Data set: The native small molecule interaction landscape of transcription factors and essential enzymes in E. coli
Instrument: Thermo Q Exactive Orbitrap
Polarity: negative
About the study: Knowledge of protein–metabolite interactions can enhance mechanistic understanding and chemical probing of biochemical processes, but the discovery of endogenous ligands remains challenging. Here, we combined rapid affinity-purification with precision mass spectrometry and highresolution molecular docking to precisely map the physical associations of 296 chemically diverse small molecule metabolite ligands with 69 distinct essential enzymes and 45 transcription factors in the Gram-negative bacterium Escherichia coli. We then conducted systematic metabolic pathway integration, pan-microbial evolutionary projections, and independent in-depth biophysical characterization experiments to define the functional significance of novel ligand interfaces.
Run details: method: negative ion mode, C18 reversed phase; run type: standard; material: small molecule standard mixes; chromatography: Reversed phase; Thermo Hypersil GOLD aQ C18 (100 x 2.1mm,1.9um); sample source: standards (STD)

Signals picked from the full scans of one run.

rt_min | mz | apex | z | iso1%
3.28 | 598.236 | 4.2e5 | 1 | 29
3.28 | 315.087 | 3.1e5 | - | -
3.28 | 187.097 | 1.8e5 | - | -
3.28 | 634.212 | 1.3e5 | 1 | 30
3.30 | 514.283 | 2.7e7 | 1 | 30
3.30 | 644.241 | 1.0e6 | 1 | 31
3.30 | 582.271 | 2.8e5 | 1 | 34
3.32 | 297.112 | 2.1e6 | 1 | 12
3.32 | 187.075 | 7.8e5 | 1 | 11
3.32 | 175.075 | 3.1e5 | 1 | 14
3.32 | 299.095 | 2.3e5 | - | -
3.32 | 371.948 | 2.0e5 | - | -
3.32 | 373.572 | 1.5e5 | 2 | 36
3.32 | 333.089 | 1.5e5 | - | -
3.32 | 269.117 | 1.4e5 | - | -
3.32 | 728.193 | 1.3e5 | 1 | 35
3.33 | 253.050 | 3.0e8 | 1 | 16
3.33 | 299.128 | 1.2e6 | 1 | 14
3.33 | 383.007 | 9.8e5 | 1 | 19
3.33 | 301.144 | 9.6e5 | 1 | 23
3.33 | 352.975 | 9.1e5 | 1 | 24
3.33 | 277.430 | 8.2e5 | - | -
3.33 | 252.042 | 5.1e5 | - | -
3.33 | 507.107 | 3.4e5 | - | -
3.33 | 298.120 | 2.8e5 | - | -
3.33 | 241.050 | 2.7e5 | - | -
3.33 | 317.102 | 2.7e5 | - | -
3.33 | 367.030 | 2.4e5 | 1 | 24
3.33 | 434.871 | 2.0e5 | - | -
3.33 | 257.138 | 1.6e5 | - | -
3.33 | 381.977 | 1.5e5 | - | -
3.33 | 631.971 | 1.5e5 | - | -
3.33 | 288.050 | 1.3e5 | - | -
3.33 | 337.002 | 1.3e5 | - | -
3.33 | 321.037 | 1.3e5 | - | -
3.35 | 272.038 | 1.7e6 | 1 | 14
3.35 | 208.960 | 1.7e5 | - | -
3.35 | 308.891 | 1.4e5 | - | -
3.37 | 354.896 | 3.1e5 | - | -
3.37 | 326.066 | 3.0e5 | 1 | 14
3.37 | 438.848 | 2.4e5 | 1 | 15
3.38 | 414.969 | 5.1e5 | 1 | 11
3.38 | 412.972 | 3.3e5 | 1 | 18
3.38 | 556.293 | 1.8e5 | 1 | 34
3.38 | 294.885 | 1.6e5 | - | -
3.41 | 256.043 | 6.0e6 | 1 | 16
3.41 | 208.076 | 3.2e6 | 1 | 16
3.41 | 292.020 | 2.2e5 | 1 | 14
3.45 | 341.178 | 4.8e5 | 1 | 20
3.45 | 221.081 | 4.4e5 | 1 | 15
3.45 | 160.976 | 2.1e5 | - | -
3.45 | 301.028 | 1.7e5 | - | -
3.45 | 229.050 | 1.6e5 | 1 | 22
3.46 | 271.061 | 1.2e8 | 1 | 17
3.46 | 177.018 | 1.1e6 | 1 | 9
3.46 | 401.018 | 7.7e5 | 1 | 17
3.46 | 370.985 | 6.4e5 | 1 | 20
3.46 | 226.738 | 4.3e5 | - | -
3.46 | 171.979 | 3.4e5 | - | -
3.46 | 151.002 | 2.6e5 | 1 | 8
3.46 | 355.013 | 2.2e5 | 1 | 17
3.46 | 385.040 | 1.7e5 | 1 | 37
3.46 | 389.959 | 1.7e5 | 1 | 23
3.46 | 339.047 | 1.5e5 | 1 | 16
3.48 | 304.914 | 1.7e6 | - | -
3.48 | 373.071 | 3.3e5 | - | -
3.48 | 313.111 | 2.5e5 | - | -
3.48 | 283.060 | 2.4e5 | - | -
3.48 | 496.273 | 1.6e5 | 1 | 21
3.50 | 229.086 | 5.5e5 | 1 | 15
3.50 | 408.872 | 1.4e5 | - | -
3.55 | 269.045 | 9.8e7 | 1 | 17
3.55 | 231.462 | 3.5e5 | - | -
3.55 | 368.970 | 2.4e5 | - | -
3.55 | 399.002 | 2.2e5 | - | -
3.55 | 286.054 | 2.0e5 | 1 | 17
3.55 | 403.081 | 1.7e5 | 1 | 28
3.55 | 295.136 | 1.6e5 | 1 | 17
3.56 | 498.289 | 3.0e7 | 1 | 29
3.56 | 582.240 | 3.7e5 | 1 | 26
3.56 | 227.070 | 2.3e5 | 1 | 19
3.56 | 712.198 | 1.4e5 | 1 | 30
3.56 | 618.217 | 1.4e5 | 1 | 38
3.56 | 997.585 | 1.3e5 | 1 | 59
3.58 | 369.979 | 2.2e6 | - | -
3.58 | 628.246 | 9.5e5 | 1 | 37
3.58 | 566.277 | 3.6e5 | 1 | 27
3.58 | 270.149 | 1.7e5 | - | -
3.60 | 272.038 | 1.4e6 | 1 | 14
3.60 | 224.071 | 5.6e5 | 1 | 15
3.60 | 242.082 | 3.0e5 | 1 | 17
3.60 | 187.133 | 2.1e5 | - | -
3.60 | 311.974 | 2.0e5 | - | -
3.60 | 282.947 | 1.7e5 | - | -
3.60 | 241.144 | 1.3e5 | - | -
3.63 | 416.153 | 1.6e5 | - | -
3.63 | 355.194 | 1.3e5 | 1 | 23
3.65 | 596.964 | 5.2e6 | 1 | 14
3.65 | 257.082 | 9.7e5 | 1 | 16
3.65 | 366.098 | 7.9e5 | 1 | 20
3.65 | 293.139 | 2.7e5 | 1 | 16
3.65 | 398.197 | 1.4e5 | 1 | 36
3.67 | 201.112 | 3.5e5 | 1 | 11
3.67 | 228.160 | 3.2e5 | 1 | 13
3.67 | 400.118 | 1.9e5 | - | -
3.68 | 336.087 | 3.2e5 | 1 | 20
3.70 | 448.176 | 2.6e5 | 1 | 30
3.70 | 280.097 | 1.7e5 | - | -
3.72 | 268.038 | 2.4e5 | - | -
3.72 | 347.022 | 1.4e5 | - | -
3.72 | 376.878 | 1.3e5 | - | -
3.73 | 269.045 | 6.3e7 | 1 | 16
3.73 | 399.003 | 3.7e5 | 1 | 20
3.73 | 368.970 | 3.0e5 | - | -
3.73 | 231.461 | 2.2e5 | - | -
3.75 | 298.035 | 1.1e6 | 1 | 20
3.75 | 265.148 | 7.2e5 | 1 | 14
3.75 | 213.091 | 2.1e5 | - | -
3.77 | 299.128 | 2.0e6 | 1 | 18
3.77 | 299.056 | 6.1e5 | 1 | 18
3.77 | 215.051 | 3.3e5 | 1 | 14
3.77 | 396.087 | 2.3e5 | - | -
3.77 | 269.159 | 1.6e5 | 1 | 15
3.80 | 297.152 | 2.0e6 | 1 | 17
3.80 | 239.067 | 3.1e5 | 1 | 11
3.80 | 508.085 | 2.5e5 | - | -
3.80 | 217.144 | 1.6e5 | - | -
3.82 | 316.046 | 1.4e5 | - | -
3.85 | 297.113 | 8.4e5 | 1 | 19
3.85 | 237.055 | 1.3e5 | - | -
3.85 | 199.133 | 1.3e5 | - | -
3.87 | 213.149 | 1.3e6 | 1 | 13
3.87 | 283.124 | 1.2e5 | - | -
3.89 | 206.064 | 1.9e6 | 1 | 13
3.89 | 305.082 | 9.4e5 | 1 | 22
3.89 | 356.056 | 3.7e5 | - | -
3.91 | 242.176 | 2.7e6 | 1 | 14
3.91 | 213.055 | 2.5e5 | 1 | 13
3.91 | 225.149 | 2.2e5 | 1 | 11
3.91 | 326.128 | 1.5e5 | - | -
3.94 | 441.126 | 1.3e5 | 1 | 41
3.96 | 311.169 | 4.5e6 | 1 | 18
3.96 | 299.186 | 3.0e5 | 1 | 18
3.98 | 253.083 | 3.5e5 | 1 | 10
3.99 | 221.081 | 1.3e5 | - | -
4.01 | 301.144 | 7.1e5 | 1 | 21
4.01 | 314.031 | 3.6e5 | 1 | 13
4.01 | 256.043 | 2.1e5 | - | -
4.03 | 234.981 | 7.3e5 | - | -
4.03 | 227.165 | 3.4e5 | 1 | 17
4.05 | 223.028 | 7.3e5 | - | -
4.05 | 239.059 | 3.0e5 | - | -
4.06 | 382.108 | 9.1e5 | 1 | 26
4.06 | 420.109 | 3.7e5 | - | -
4.06 | 269.176 | 1.5e5 | 1 | 16
4.08 | 325.184 | 4.4e6 | 1 | 20
4.08 | 211.133 | 1.5e5 | - | -
4.10 | 207.138 | 6.6e5 | 1 | 15
4.10 | 287.119 | 1.4e5 | - | -
4.12 | 311.974 | 8.4e5 | 1 | 6
4.12 | 402.006 | 2.3e5 | - | -
4.12 | 215.165 | 1.8e5 | 1 | 13
4.13 | 320.129 | 4.1e5 | 1 | 25
4.13 | 239.128 | 3.1e5 | 1 | 15
4.13 | 195.138 | 2.1e5 | - | -
4.15 | 213.091 | 2.7e5 | - | -
4.17 | 293.176 | 8.7e6 | 1 | 18
4.17 | 221.154 | 4.0e6 | 1 | 15
4.17 | 236.105 | 3.5e6 | 1 | 14
4.17 | 220.146 | 8.5e5 | - | -
4.17 | 423.133 | 6.7e5 | 1 | 22
4.17 | 192.115 | 4.4e5 | 1 | 12
4.17 | 361.163 | 4.2e5 | 1 | 19
4.17 | 283.191 | 3.7e5 | 1 | 17
4.17 | 177.091 | 1.6e5 | - | -
4.17 | 218.094 | 1.4e5 | - | -
4.18 | 160.934 | 3.7e5 | - | -
4.18 | 273.066 | 1.8e5 | - | -
4.18 | 309.170 | 1.6e5 | 1 | 20
4.22 | 321.113 | 4.4e5 | 1 | 23
4.24 | 339.200 | 2.7e6 | 1 | 20
4.24 | 306.150 | 1.9e5 | 1 | 21
4.24 | 241.180 | 1.7e5 | 1 | 16
4.27 | 194.081 | 1.5e5 | - | -
4.29 | 263.129 | 2.6e5 | 1 | 17
4.31 | 464.301 | 3.8e5 | 1 | 30
4.34 | 307.077 | 3.4e5 | 1 | 21
4.36 | 240.048 | 3.6e7 | 1 | 14
4.36 | 373.184 | 7.1e6 | 1 | 24
4.36 | 208.076 | 5.2e5 | 1 | 15
4.36 | 397.107 | 3.0e5 | 1 | 25
4.36 | 286.054 | 2.9e5 | 1 | 21
4.36 | 653.301 | 1.9e5 | 1 | 39
4.36 | 198.037 | 1.6e5 | - | -
4.36 | 253.180 | 1.2e5 | - | -
4.38 | 197.029 | 9.6e5 | 1 | 11
4.38 | 234.059 | 3.9e5 | 1 | 11
4.38 | 239.067 | 3.0e5 | - | -
4.38 | 276.025 | 2.0e5 | - | -
4.38 | 243.160 | 1.7e5 | - | -
4.39 | 255.196 | 1.7e6 | 1 | 15
4.39 | 313.238 | 1.4e5 | - | -
4.41 | 289.087 | 4.0e5 | 1 | 17
4.41 | 341.233 | 2.8e5 | 1 | 19
4.41 | 208.097 | 2.5e5 | - | -
4.43 | 285.034 | 2.1e6 | 1 | 15
4.46 | 391.285 | 9.4e5 | 1 | 26
4.46 | 287.081 | 5.3e5 | 1 | 13
4.46 | 437.290 | 1.4e5 | - | -
4.48 | 157.122 | 2.4e6 | 1 | 10
4.48 | 218.030 | 2.5e5 | - | -
4.48 | 219.027 | 1.8e5 | - | -
4.48 | 262.038 | 1.6e5 | - | -
4.48 | 257.212 | 1.4e5 | - | -
4.51 | 203.143 | 1.8e5 | - | -
4.53 | 277.144 | 1.4e8 | 1 | 18
4.53 | 577.277 | 1.8e6 | 1 | 34
4.53 | 639.247 | 1.4e6 | 1 | 36
4.53 | 335.102 | 1.1e6 | 1 | 17
4.53 | 377.069 | 1.1e6 | 1 | 23
4.53 | 871.393 | 7.0e5 | 1 | 60
4.53 | 537.059 | 6.4e5 | 1 | 22
4.53 | 492.090 | 6.2e5 | 1 | 32
4.53 | 213.606 | 5.6e5 | - | -
4.53 | 397.073 | 5.4e5 | 1 | 20
4.53 | 629.219 | 3.2e5 | 1 | 37
4.53 | 623.270 | 2.3e5 | 1 | 61
4.53 | 396.042 | 2.2e5 | 1 | 24
4.53 | 413.118 | 2.1e5 | 1 | 19
4.53 | 243.196 | 1.9e5 | 1 | 25
4.53 | 205.159 | 1.9e5 | - | -
4.53 | 521.081 | 1.7e5 | 1 | 37
4.53 | 231.138 | 1.6e5 | - | -
4.53 | 605.046 | 1.4e5 | 1 | 26
4.54 | 407.101 | 5.6e6 | 1 | 21
4.54 | 345.131 | 3.6e6 | 1 | 19
4.54 | 233.154 | 1.7e6 | 1 | 16
4.54 | 391.124 | 9.1e5 | 1 | 25
4.54 | 259.086 | 6.0e5 | 1 | 13
4.54 | 707.235 | 3.3e5 | 1 | 45
4.54 | 769.205 | 2.1e5 | 1 | 45
4.54 | 459.111 | 1.8e5 | 1 | 23
4.54 | 465.060 | 1.7e5 | - | -
4.54 | 327.253 | 1.4e5 | - | -
4.54 | 855.416 | 1.4e5 | 1 | 42
4.54 | 243.108 | 1.3e5 | - | -
4.54 | 362.121 | 1.3e5 | - | -
4.54 | 645.265 | 1.3e5 | 1 | 41
4.54 | 411.094 | 1.3e5 | - | -
4.56 | 475.089 | 1.1e6 | 1 | 22
4.56 | 269.212 | 4.4e5 | - | -
4.56 | 277.262 | 2.3e5 | - | -
4.56 | 543.076 | 1.8e5 | 1 | 22
4.56 | 389.269 | 1.4e5 | - | -
4.58 | 177.091 | 6.4e5 | 1 | 9
4.58 | 311.222 | 2.3e5 | 1 | 20
4.58 | 425.102 | 2.2e5 | 1 | 40
4.59 | 304.134 | 2.2e5 | - | -
4.59 | 336.160 | 2.1e5 | 1 | 24
4.61 | 273.140 | 3.8e5 | 1 | 21
4.61 | 325.238 | 3.2e5 | 1 | 19
4.63 | 359.132 | 1.8e5 | 1 | 24
4.64 | 271.228 | 1.3e5 | - | -
4.68 | 407.280 | 1.1e6 | 1 | 28
4.68 | 288.936 | 2.7e5 | - | -
4.68 | 473.282 | 1.8e5 | 1 | 29
4.70 | 257.175 | 3.9e5 | 1 | 14
4.72 | 501.134 | 3.1e5 | 1 | 32
4.73 | 508.085 | 2.8e5 | 1 | 31
4.75 | 171.138 | 2.0e7 | 1 | 11
4.75 | 301.097 | 3.3e6 | 1 | 14
4.75 | 239.126 | 5.2e5 | 1 | 11
4.75 | 431.054 | 5.1e5 | 1 | 19
4.75 | 369.084 | 4.0e5 | 1 | 13
4.75 | 427.237 | 3.8e5 | 1 | 26
4.75 | 285.119 | 3.6e5 | 1 | 19
4.75 | 291.068 | 3.5e5 | 1 | 11
4.82 | 494.181 | 2.7e5 | 1 | 24
4.82 | 512.962 | 1.2e5 | - | -
4.84 | 336.168 | 9.7e5 | 1 | 15
4.87 | 475.139 | 2.0e5 | - | -
4.91 | 269.212 | 4.7e5 | 1 | 16
4.91 | 285.099 | 3.2e5 | - | -
4.92 | 383.280 | 1.9e5 | 1 | 29
4.94 | 297.243 | 1.4e6 | 1 | 18
4.94 | 317.125 | 3.1e5 | 1 | 15
4.94 | 294.885 | 1.7e5 | - | -
4.96 | 250.145 | 2.7e5 | 1 | 16
4.96 | 276.919 | 1.9e5 | - | -
4.96 | 376.878 | 1.4e5 | - | -
4.98 | 434.871 | 2.0e5 | - | -
5.00 | 271.228 | 3.0e5 | 1 | 15
5.00 | 278.914 | 2.3e5 | - | -
5.01 | 299.259 | 1.4e5 | - | -
5.03 | 199.170 | 5.0e5 | 1 | 12
5.05 | 382.148 | 1.7e5 | 1 | 26
5.07 | 185.154 | 7.1e5 | 1 | 13
5.07 | 315.113 | 1.3e5 | - | -
5.08 | 391.285 | 1.2e7 | 1 | 27
5.08 | 437.290 | 2.1e6 | 1 | 28
5.08 | 521.243 | 8.9e5 | 1 | 29
5.08 | 459.273 | 8.6e5 | 1 | 28
5.08 | 487.273 | 4.6e5 | 1 | 30
5.08 | 589.230 | 2.6e5 | 1 | 29
5.08 | 453.302 | 2.3e5 | 1 | 28
5.08 | 449.243 | 1.8e5 | 1 | 35
5.08 | 505.265 | 1.7e5 | 1 | 38
5.08 | 783.578 | 1.5e5 | 1 | 55
5.08 | 501.288 | 1.5e5 | 1 | 35
5.08 | 511.214 | 1.3e5 | 1 | 27
5.15 | 311.259 | 3.1e5 | 1 | 21
5.15 | 283.228 | 1.3e5 | - | -
5.17 | 367.285 | 2.4e5 | 1 | 24
5.19 | 593.160 | 2.3e5 | 1 | 42
5.26 | 372.901 | 1.4e5 | - | -
5.33 | 422.884 | 1.4e5 | - | -
5.39 | 199.170 | 3.5e6 | 1 | 14
5.39 | 329.128 | 4.6e5 | 1 | 15
5.39 | 267.158 | 1.6e5 | - | -
5.40 | 223.028 | 1.7e5 | - | -
5.44 | 419.244 | 5.9e5 | 1 | 27
5.44 | 298.247 | 1.6e5 | - | -
5.47 | 299.259 | 5.9e5 | 1 | 19
5.47 | 425.327 | 1.6e5 | 1 | 28
5.55 | 339.290 | 1.1e6 | 1 | 24
5.65 | 164.926 | 3.1e5 | - | -
5.69 | 213.185 | 1.1e6 | 1 | 15
5.73 | 299.201 | 5.5e5 | 1 | 24
5.73 | 409.332 | 2.0e5 | 1 | 26
5.74 | 241.217 | 8.2e5 | 1 | 16
5.74 | 353.306 | 3.0e5 | 1 | 24
5.99 | 227.201 | 6.4e6 | 1 | 15
5.99 | 357.159 | 4.0e5 | 1 | 18
5.99 | 295.189 | 3.3e5 | 1 | 18
5.99 | 425.147 | 1.5e5 | - | -
6.01 | 467.374 | 1.6e5 | 1 | 36
6.03 | 440.889 | 1.4e5 | - | -
6.10 | 381.337 | 1.1e6 | 1 | 26
6.13 | 301.217 | 1.5e5 | 1 | 19
6.15 | 253.217 | 8.2e5 | 1 | 17
6.15 | 455.374 | 1.3e5 | 1 | 31
6.17 | 242.943 | 5.1e5 | - | -
6.17 | 310.931 | 1.9e5 | - | -
6.26 | 427.233 | 4.0e5 | - | -
6.26 | 439.162 | 1.2e5 | 1 | 21
6.28 | 241.217 | 3.9e6 | 1 | 16
6.28 | 395.352 | 3.2e5 | 1 | 28
6.28 | 309.205 | 2.2e5 | 1 | 20
6.28 | 451.379 | 1.9e5 | - | -
6.28 | 371.175 | 1.5e5 | - | -
6.31 | 279.233 | 7.2e5 | 1 | 21
6.44 | 267.233 | 3.2e5 | 1 | 17
6.44 | 509.420 | 1.7e5 | 1 | 37
6.45 | 378.918 | 1.6e5 | - | -
6.49 | 407.265 | 1.6e5 | - | -
6.52 | 375.161 | 2.1e5 | - | -
6.54 | 255.232 | 1.0e8 | 1 | 17
6.54 | 385.190 | 1.7e6 | 1 | 21
6.54 | 453.177 | 8.7e5 | 1 | 24
6.54 | 391.207 | 7.3e5 | 1 | 20
6.54 | 533.454 | 6.1e5 | 1 | 34
6.54 | 369.212 | 5.1e5 | 1 | 31
6.54 | 459.195 | 4.3e5 | 1 | 19
6.54 | 521.164 | 4.2e5 | 1 | 21
6.54 | 270.111 | 2.8e5 | - | -
6.54 | 601.442 | 2.4e5 | 1 | 46
6.54 | 365.236 | 2.2e5 | - | -
6.54 | 595.424 | 2.1e5 | - | -
6.54 | 341.269 | 1.8e5 | - | -
6.54 | 663.412 | 1.7e5 | 1 | 35
6.54 | 585.527 | 1.5e5 | 1 | 37
6.54 | 499.363 | 1.4e5 | - | -
6.54 | 669.429 | 1.3e5 | - | -
6.55 | 323.220 | 5.6e6 | 1 | 20
6.55 | 313.191 | 1.2e6 | 1 | 19
6.55 | 351.220 | 1.7e5 | - | -
6.55 | 589.152 | 1.7e5 | 1 | 24
6.55 | 443.148 | 1.6e5 | - | -
6.57 | 423.383 | 1.6e6 | 1 | 29
6.57 | 297.279 | 6.0e5 | - | -
6.57 | 437.200 | 2.6e5 | - | -
6.57 | 381.178 | 1.9e5 | 1 | 22
6.57 | 527.181 | 1.7e5 | 1 | 27
6.57 | 449.166 | 1.6e5 | - | -
6.57 | 479.409 | 1.6e5 | 1 | 28
6.57 | 340.211 | 1.4e5 | - | -
6.59 | 255.343 | 2.3e5 | - | -
6.60 | 453.271 | 2.3e5 | - | -
6.62 | 497.420 | 1.7e5 | 1 | 33
6.62 | 298.283 | 1.3e5 | - | -
6.64 | 281.248 | 8.8e6 | 1 | 20
6.64 | 349.235 | 4.7e5 | 1 | 21
6.64 | 403.306 | 1.7e5 | - | -
6.65 | 468.288 | 1.5e5 | - | -
6.69 | 457.257 | 1.2e5 | - | -
6.71 | 459.326 | 3.4e5 | 1 | 43
6.71 | 493.425 | 2.2e5 | - | -
6.72 | 421.280 | 3.0e5 | 1 | 25
6.76 | 437.399 | 3.4e5 | 1 | 29
6.77 | 467.286 | 5.1e5 | - | -
